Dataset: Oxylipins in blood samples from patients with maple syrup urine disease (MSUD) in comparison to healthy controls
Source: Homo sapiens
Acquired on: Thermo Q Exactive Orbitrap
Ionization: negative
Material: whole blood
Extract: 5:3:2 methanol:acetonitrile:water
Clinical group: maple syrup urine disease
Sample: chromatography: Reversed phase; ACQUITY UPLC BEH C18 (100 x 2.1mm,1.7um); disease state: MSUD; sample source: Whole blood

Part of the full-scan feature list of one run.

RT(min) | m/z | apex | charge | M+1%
1.68 | 218.093 | 1.2e5 | - | -
1.68 | 182.056 | 1.1e5 | - | -
1.68 | 242.115 | 1.0e5 | - | -
1.68 | 260.115 | 1.0e5 | - | -
1.68 | 227.104 | 9.7e4 | - | -
1.68 | 228.089 | 9.6e4 | - | -
1.68 | 135.019 | 9.5e4 | - | -
1.68 | 149.054 | 9.4e4 | - | -
1.68 | 231.088 | 9.1e4 | - | -
1.68 | 168.040 | 9.0e4 | - | -
1.68 | 249.099 | 8.7e4 | - | -
1.68 | 173.056 | 7.9e4 | - | -
1.68 | 220.084 | 7.6e4 | - | -
1.68 | 188.057 | 7.4e4 | - | -
1.68 | 259.130 | 6.6e4 | - | -
1.68 | 310.931 | 6.1e4 | - | -
1.69 | 165.066 | 4.8e5 | - | -
1.69 | 143.045 | 4.1e5 | - | -
1.69 | 168.077 | 4.0e5 | - | -
1.69 | 129.066 | 2.4e5 | - | -
1.69 | 233.104 | 2.0e5 | - | -
1.69 | 247.120 | 1.8e5 | - | -
1.69 | 218.104 | 1.1e5 | - | -
1.69 | 156.056 | 9.6e4 | - | -
1.69 | 250.120 | 9.1e4 | - | -
1.69 | 214.083 | 8.9e4 | - | -
1.69 | 274.131 | 8.8e4 | - | -
1.69 | 126.018 | 7.5e4 | - | -
1.69 | 209.067 | 7.1e4 | - | -
1.69 | 203.057 | 7.0e4 | - | -
1.69 | 262.131 | 7.0e4 | - | -
1.69 | 353.840 | 6.1e4 | - | -
1.69 | 163.087 | 2.4e5 | - | -
1.69 | 144.922 | 8.8e4 | - | -
1.69 | 463.943 | 7.4e4 | - | -
1.69 | 369.022 | 6.7e4 | - | -
1.69 | 344.017 | 6.6e4 | - | -
1.69 | 204.966 | 6.4e4 | - | -
1.69 | 343.973 | 5.9e4 | - | -
1.70 | 254.115 | 8.1e4 | - | -
1.70 | 167.101 | 5.2e4 | - | -
1.71 | 261.914 | 9.3e4 | - | -
1.71 | 162.030 | 6.8e4 | - | -
1.71 | 173.117 | 6.2e4 | - | -
1.71 | 268.130 | 5.7e4 | - | -
1.71 | 239.115 | 6.8e4 | - | -
1.71 | 164.065 | 6.6e4 | - | -
1.72 | 182.093 | 4.1e5 | - | -
1.72 | 224.104 | 2.0e5 | - | -
1.72 | 238.120 | 1.0e5 | - | -
1.72 | 228.099 | 8.9e4 | - | -
1.72 | 153.029 | 8.6e4 | - | -
1.72 | 275.152 | 7.2e4 | - | -
1.72 | 185.056 | 6.1e4 | - | -
1.72 | 135.038 | 6.1e4 | - | -
1.72 | 231.099 | 5.8e4 | - | -
1.72 | 263.151 | 5.7e4 | - | -
1.72 | 174.077 | 1.2e5 | - | -
1.72 | 176.046 | 1.0e5 | - | -
1.72 | 252.135 | 8.6e4 | - | -
1.72 | 159.077 | 8.5e4 | - | -
1.72 | 115.014 | 7.5e4 | - | -
1.72 | 235.083 | 5.8e4 | - | -
1.73 | 192.077 | 2.6e5 | - | -
1.73 | 205.073 | 1.5e5 | - | -
1.73 | 252.099 | 6.6e4 | - | -
1.73 | 153.946 | 6.5e4 | - | -
1.73 | 613.141 | 5.4e4 | - | -
1.74 | 206.093 | 4.0e5 | - | -
1.74 | 208.072 | 1.1e5 | - | -
1.74 | 195.810 | 5.9e4 | - | -
1.75 | 165.040 | 7.7e4 | - | -
1.75 | 167.056 | 1.1e5 | - | -
1.75 | 234.099 | 7.2e4 | - | -
1.75 | 226.083 | 7.0e4 | - | -
1.75 | 235.926 | 6.5e4 | - | -
1.76 | 110.043 | 1.9e5 | - | -
1.76 | 179.093 | 1.5e5 | - | -
1.76 | 126.066 | 8.4e4 | - | -
1.76 | 158.035 | 8.0e4 | - | -
1.76 | 232.084 | 7.8e4 | - | -
1.76 | 246.886 | 7.8e4 | - | -
1.76 | 115.029 | 7.0e4 | - | -
1.76 | 202.083 | 6.3e4 | - | -
1.76 | 203.057 | 6.2e4 | - | -
1.76 | 177.041 | 6.0e4 | - | -
1.77 | 194.093 | 5.1e5 | - | -
1.77 | 263.115 | 9.6e4 | - | -
1.77 | 217.073 | 8.1e4 | - | -
1.77 | 246.100 | 7.2e4 | - | -
1.77 | 209.129 | 5.9e4 | - | -
1.77 | 156.040 | 7.6e4 | - | -
1.77 | 206.082 | 7.0e4 | - | -
1.77 | 104.952 | 5.8e4 | - | -
1.77 | 332.928 | 5.7e4 | - | -
1.78 | 149.936 | 4.4e5 | - | -
1.78 | 193.926 | 3.5e5 | - | -
1.78 | 118.965 | 9.4e4 | - | -
1.79 | 138.066 | 5.3e5 | - | -
1.79 | 159.067 | 4.9e5 | - | -
